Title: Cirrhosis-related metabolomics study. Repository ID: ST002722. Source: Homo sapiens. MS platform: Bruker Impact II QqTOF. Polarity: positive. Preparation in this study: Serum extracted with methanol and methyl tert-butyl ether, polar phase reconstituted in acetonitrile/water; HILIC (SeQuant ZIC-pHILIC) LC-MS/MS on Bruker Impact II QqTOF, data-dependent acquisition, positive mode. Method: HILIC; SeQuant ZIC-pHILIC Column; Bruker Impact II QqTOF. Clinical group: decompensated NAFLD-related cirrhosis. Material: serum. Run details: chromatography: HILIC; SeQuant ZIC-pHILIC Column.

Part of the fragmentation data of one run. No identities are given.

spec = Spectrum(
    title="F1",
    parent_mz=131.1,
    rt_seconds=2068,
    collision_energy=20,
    x=[86.1],
    int=[100]
)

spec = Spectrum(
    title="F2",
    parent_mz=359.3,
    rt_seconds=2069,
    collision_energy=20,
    x=[163.1],
    int=[100]
)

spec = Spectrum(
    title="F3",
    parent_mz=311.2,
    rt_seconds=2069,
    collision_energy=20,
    x=[311.2,91.1],
    int=[63,100]
)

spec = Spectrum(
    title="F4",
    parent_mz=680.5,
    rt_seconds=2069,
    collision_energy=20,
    x=[665.5,664.5,663.5,608.4,607.4],
    int=[11,60,100,8,17]
)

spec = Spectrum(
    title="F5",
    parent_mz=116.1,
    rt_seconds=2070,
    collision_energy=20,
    x=[72.1,70.1],
    int=[100,28]
)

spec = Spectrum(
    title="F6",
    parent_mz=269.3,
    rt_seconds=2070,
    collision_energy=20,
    x=[252.0,251.0,242.0,224.0,99.0],
    int=[47,100,49,65,13]
)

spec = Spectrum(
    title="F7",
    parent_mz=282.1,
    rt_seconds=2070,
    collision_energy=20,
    x=[282.1,73.0],
    int=[100,64]
)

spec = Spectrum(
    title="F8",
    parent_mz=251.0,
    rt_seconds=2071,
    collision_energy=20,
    x=[251.0,242.0,224.0,197.0],
    int=[38,82,100,58]
)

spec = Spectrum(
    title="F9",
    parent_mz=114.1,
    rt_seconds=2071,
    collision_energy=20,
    x=[114.1,70.1],
    int=[68,100]
)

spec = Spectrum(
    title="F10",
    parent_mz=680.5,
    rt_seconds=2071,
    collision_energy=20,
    x=[665.5,664.5,663.5,608.4,607.4],
    int=[14,49,100,9,16]
)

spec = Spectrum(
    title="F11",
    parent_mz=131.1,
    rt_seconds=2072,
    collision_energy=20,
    x=[86.1],
    int=[100]
)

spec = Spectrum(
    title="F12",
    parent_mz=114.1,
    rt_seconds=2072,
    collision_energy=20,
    x=[114.1,70.1],
    int=[100,92]
)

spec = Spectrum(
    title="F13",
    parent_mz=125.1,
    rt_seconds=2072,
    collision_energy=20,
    x=[125.1,84.0],
    int=[100,90]
)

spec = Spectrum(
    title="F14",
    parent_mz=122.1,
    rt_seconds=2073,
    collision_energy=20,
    x=[122.1],
    int=[100]
)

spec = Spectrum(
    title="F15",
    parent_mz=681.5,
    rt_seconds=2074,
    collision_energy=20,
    x=[665.5,664.5,663.5,608.4,607.4],
    int=[15,44,100,8,18]
)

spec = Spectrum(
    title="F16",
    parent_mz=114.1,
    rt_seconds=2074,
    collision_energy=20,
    x=[114.1,70.1],
    int=[100,94]
)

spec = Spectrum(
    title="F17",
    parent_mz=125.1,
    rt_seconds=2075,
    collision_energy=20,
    x=[125.1,108.0,84.0],
    int=[100,76,75]
)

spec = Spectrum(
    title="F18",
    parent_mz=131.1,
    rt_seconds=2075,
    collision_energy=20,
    x=[86.1,84.1],
    int=[100,22]
)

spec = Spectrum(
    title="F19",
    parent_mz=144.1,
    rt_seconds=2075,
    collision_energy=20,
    x=[98.1],
    int=[100]
)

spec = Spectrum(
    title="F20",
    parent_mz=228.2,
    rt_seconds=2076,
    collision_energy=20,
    x=[109.1,100.1,95.1,83.1,81.1,69.1,67.1],
    int=[51,26,100,39,40,29,32]
)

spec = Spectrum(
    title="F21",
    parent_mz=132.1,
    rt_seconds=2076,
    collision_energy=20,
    x=[86.1],
    int=[100]
)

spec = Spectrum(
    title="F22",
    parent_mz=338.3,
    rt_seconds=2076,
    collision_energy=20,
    x=[338.3,90.1],
    int=[60,100]
)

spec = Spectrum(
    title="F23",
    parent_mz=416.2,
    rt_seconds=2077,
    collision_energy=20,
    x=[119.1],
    int=[100]
)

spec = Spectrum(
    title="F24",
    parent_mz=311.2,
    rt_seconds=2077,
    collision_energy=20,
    x=[311.2,149.0,91.1],
    int=[50,49,100]
)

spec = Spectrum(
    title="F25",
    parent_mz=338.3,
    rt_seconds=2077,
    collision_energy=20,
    x=[338.3,90.1],
    int=[80,100]
)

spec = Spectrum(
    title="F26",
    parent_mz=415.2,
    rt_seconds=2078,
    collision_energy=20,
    x=[119.1],
    int=[100]
)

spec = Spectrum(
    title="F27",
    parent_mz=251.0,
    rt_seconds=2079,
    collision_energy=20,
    x=[251.0,242.0,224.0,197.0],
    int=[58,96,100,65]
)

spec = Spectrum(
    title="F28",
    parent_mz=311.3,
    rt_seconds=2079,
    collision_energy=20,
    x=[311.2,149.0,91.1],
    int=[47,31,100]
)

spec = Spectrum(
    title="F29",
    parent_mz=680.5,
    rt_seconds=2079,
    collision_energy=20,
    x=[665.5,664.5,663.5,608.4,607.4],
    int=[14,59,100,11,19]
)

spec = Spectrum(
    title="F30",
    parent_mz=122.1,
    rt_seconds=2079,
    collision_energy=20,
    x=[122.1],
    int=[100]
)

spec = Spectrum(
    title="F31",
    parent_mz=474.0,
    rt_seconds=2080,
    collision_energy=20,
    x=[474.0,465.0,114.1],
    int=[100,83,87]
)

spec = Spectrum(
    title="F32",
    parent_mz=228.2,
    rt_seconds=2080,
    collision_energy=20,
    x=[109.1,95.1,81.1,67.1],
    int=[47,100,46,54]
)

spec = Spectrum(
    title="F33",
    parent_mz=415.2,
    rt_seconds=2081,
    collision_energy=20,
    x=[119.1],
    int=[100]
)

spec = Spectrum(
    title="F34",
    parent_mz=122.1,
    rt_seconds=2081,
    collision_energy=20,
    x=[122.1],
    int=[100]
)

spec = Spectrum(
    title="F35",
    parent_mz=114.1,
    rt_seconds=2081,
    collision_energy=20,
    x=[114.1,70.1],
    int=[93,100]
)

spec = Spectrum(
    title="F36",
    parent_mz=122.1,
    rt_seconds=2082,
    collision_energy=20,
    x=[122.1],
    int=[100]
)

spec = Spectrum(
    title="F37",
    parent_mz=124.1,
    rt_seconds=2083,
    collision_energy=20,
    x=[122.1,108.0],
    int=[100,53]
)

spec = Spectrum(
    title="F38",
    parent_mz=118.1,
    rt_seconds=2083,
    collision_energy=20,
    x=[72.1,70.1],
    int=[100,12]
)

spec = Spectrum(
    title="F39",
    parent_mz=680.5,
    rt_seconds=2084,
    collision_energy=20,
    x=[665.5,664.5,663.5,608.4,607.4],
    int=[12,56,100,12,31]
)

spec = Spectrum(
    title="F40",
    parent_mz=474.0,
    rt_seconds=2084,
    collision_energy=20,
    x=[474.0,465.0,114.1],
    int=[100,73,79]
)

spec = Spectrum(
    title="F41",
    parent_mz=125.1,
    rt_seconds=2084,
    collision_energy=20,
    x=[125.1,84.0],
    int=[100,87]
)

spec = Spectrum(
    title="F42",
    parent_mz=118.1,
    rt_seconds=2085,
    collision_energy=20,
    x=[72.1],
    int=[100]
)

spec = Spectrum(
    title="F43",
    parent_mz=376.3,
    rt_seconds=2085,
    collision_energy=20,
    x=[341.3,267.3],
    int=[100,67]
)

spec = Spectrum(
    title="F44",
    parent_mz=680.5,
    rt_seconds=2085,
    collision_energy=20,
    x=[665.5,664.5,663.5,607.4],
    int=[13,39,100,20]
)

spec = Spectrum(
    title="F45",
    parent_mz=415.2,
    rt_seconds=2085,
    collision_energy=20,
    x=[119.1],
    int=[100]
)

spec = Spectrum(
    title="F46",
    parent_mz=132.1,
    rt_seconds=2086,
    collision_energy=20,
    x=[86.1],
    int=[100]
)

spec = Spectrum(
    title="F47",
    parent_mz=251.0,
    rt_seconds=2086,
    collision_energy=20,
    x=[251.0,242.0,224.0,197.0],
    int=[45,73,100,43]
)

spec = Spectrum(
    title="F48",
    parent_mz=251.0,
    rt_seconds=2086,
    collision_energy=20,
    x=[251.0,242.0,224.0,197.0],
    int=[76,99,100,62]
)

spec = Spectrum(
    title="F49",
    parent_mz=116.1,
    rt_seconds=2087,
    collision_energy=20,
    x=[114.1,72.1,70.1],
    int=[12,100,47]
)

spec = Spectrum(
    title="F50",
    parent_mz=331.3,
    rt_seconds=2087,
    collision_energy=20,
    x=[149.0,91.1],
    int=[26,100]
)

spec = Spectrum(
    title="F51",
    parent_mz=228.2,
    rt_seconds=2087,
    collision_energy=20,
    x=[109.1,95.1,83.1,81.1,67.1],
    int=[42,100,30,65,56]
)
